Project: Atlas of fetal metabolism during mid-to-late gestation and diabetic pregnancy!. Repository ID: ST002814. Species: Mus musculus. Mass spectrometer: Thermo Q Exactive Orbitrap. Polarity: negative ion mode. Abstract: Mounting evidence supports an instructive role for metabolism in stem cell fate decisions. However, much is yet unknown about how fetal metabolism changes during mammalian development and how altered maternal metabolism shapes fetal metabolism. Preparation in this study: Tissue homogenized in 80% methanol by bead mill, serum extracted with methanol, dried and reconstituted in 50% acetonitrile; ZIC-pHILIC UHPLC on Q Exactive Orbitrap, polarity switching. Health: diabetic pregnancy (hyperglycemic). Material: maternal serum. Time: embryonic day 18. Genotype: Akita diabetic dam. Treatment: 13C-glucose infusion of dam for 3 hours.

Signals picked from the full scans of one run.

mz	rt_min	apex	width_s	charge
247.0161	8.02	3.5e5	15	-
247.5169	8.02	3.3e5	15	-
647.0811	8.02	3.2e5	15	-
123.0414	8.02	2.4e5	24	-
313.0216	8.02	2.3e5	12	-
504.1240	8.02	2.2e5	12	-
800.6176	8.02	2.2e5	9	-
253.0305	8.02	1.9e5	25	-
268.0540	8.02	1.9e5	12	-
811.1018	8.02	1.8e5	12	-
71.4541	8.02	1.8e5	15	-
476.0815	8.02	1.7e5	15	-
228.0227	8.02	1.7e5	9	-
313.1257	8.02	1.7e5	19	-
153.9971	8.02	1.3e5	12	-
86.0225	8.02	8.9e4	12	-
162.9563	8.02	6.9e4	163	-
146.0441	8.07	6.1e5	18	-
156.0443	8.07	4.7e5	9	-
78.2629	8.07	4.3e5	15	-
941.1690	8.07	3.6e5	12	1
470.0803	8.07	2.0e5	12	-
145.5380	8.07	1.4e5	24	-
110.0074	8.07	1.3e5	12	-
212.0638	8.07	1.2e5	15	-
155.9943	8.07	1.1e5	15	-
156.0069	8.07	1.0e5	9	-
335.0330	8.12	5.4e5	22	-
488.1460	8.12	4.2e5	16	1
627.6109	8.12	3.2e5	12	-
156.0741	8.12	2.8e5	15	-
166.0274	8.12	2.6e5	16	-
222.4828	8.12	1.3e5	76	-
182.9327	8.12	8.9e4	16	-
742.0223	8.12	7.3e4	16	-
176.0936	8.18	3.0e5	16	-
160.0598	8.18	2.8e5	16	-
252.0170	8.18	1.6e5	12	-
649.0921	8.18	1.6e5	13	1
183.0283	8.18	1.2e5	103	-
239.9992	8.18	6.7e4	9	-
143.0696	8.18	2.9e4	90	-
166.0207	8.22	4.6e5	19	2
607.1287	8.22	3.8e5	15	1
341.9975	8.22	2.9e5	16	-
286.0014	8.22	2.8e5	19	-
177.0389	8.22	7.8e4	25	-
149.0331	8.22	5.1e4	38	-
133.0319	8.22	4.9e4	12	-
91.0295	8.22	4.9e4	90	-
300.0473	8.22	4.2e4	12	-
257.0350	8.22	3.2e4	19	-
161.0438	8.28	5.5e5	19	-
176.9917	8.28	3.4e5	16	2
177.9910	8.28	2.1e5	16	-
667.0539	8.28	1.5e5	12	1
263.0087	8.28	1.1e5	16	-
182.8984	8.28	9.6e4	22	-
131.0332	8.28	9.6e4	15	-
275.0452	8.28	9.0e4	25	-
115.0383	8.28	8.6e4	35	-
256.2351	8.28	7.0e4	93	-
671.0499	8.28	5.2e4	12	-
236.0762	8.28	4.3e4	12	-
80.9633	8.28	4.2e4	58	-
182.9455	8.28	4.0e4	25	-
683.0347	8.28	3.5e4	19	-
205.1583	8.28	2.7e4	84	-
223.4847	8.28	2.0e4	19	-
463.0951	8.33	1.5e5	16	-
103.9972	8.33	8.0e4	90	-
485.0642	8.33	6.4e4	10	-
131.0237	8.33	6.3e4	13	-
547.1353	8.33	5.5e4	19	-
254.0330	8.33	5.3e4	16	-
483.1076	8.33	5.2e4	22	-
254.2477	8.33	3.0e4	84	-
127.0496	8.33	2.0e4	71	-
189.0389	8.33	2.0e4	16	-
224.0220	8.38	5.8e5	16	-
274.1033	8.38	4.5e5	13	-
363.0318	8.38	2.1e5	13	-
229.0104	8.38	2.0e5	13	-
381.0422	8.38	1.7e5	13	1
275.1065	8.38	1.6e5	13	-
276.1099	8.38	1.2e5	16	-
144.0047	8.38	8.8e4	35	-
341.1072	8.38	6.2e4	28	-
277.1132	8.38	6.1e4	13	-
196.0438	8.38	5.5e4	19	-
80.9731	8.38	5.2e4	13	-
365.0346	8.38	4.7e4	13	-
192.9867	8.38	4.0e4	13	-
89.0411	8.38	2.9e4	84	-
218.0293	8.38	2.7e4	28	-
147.0336	8.38	2.4e4	16	-
173.0075	8.44	5.3e5	19	-
112.0387	8.44	2.8e5	19	1
190.0164	8.44	2.0e5	19	-
255.0461	8.44	1.5e5	22	-
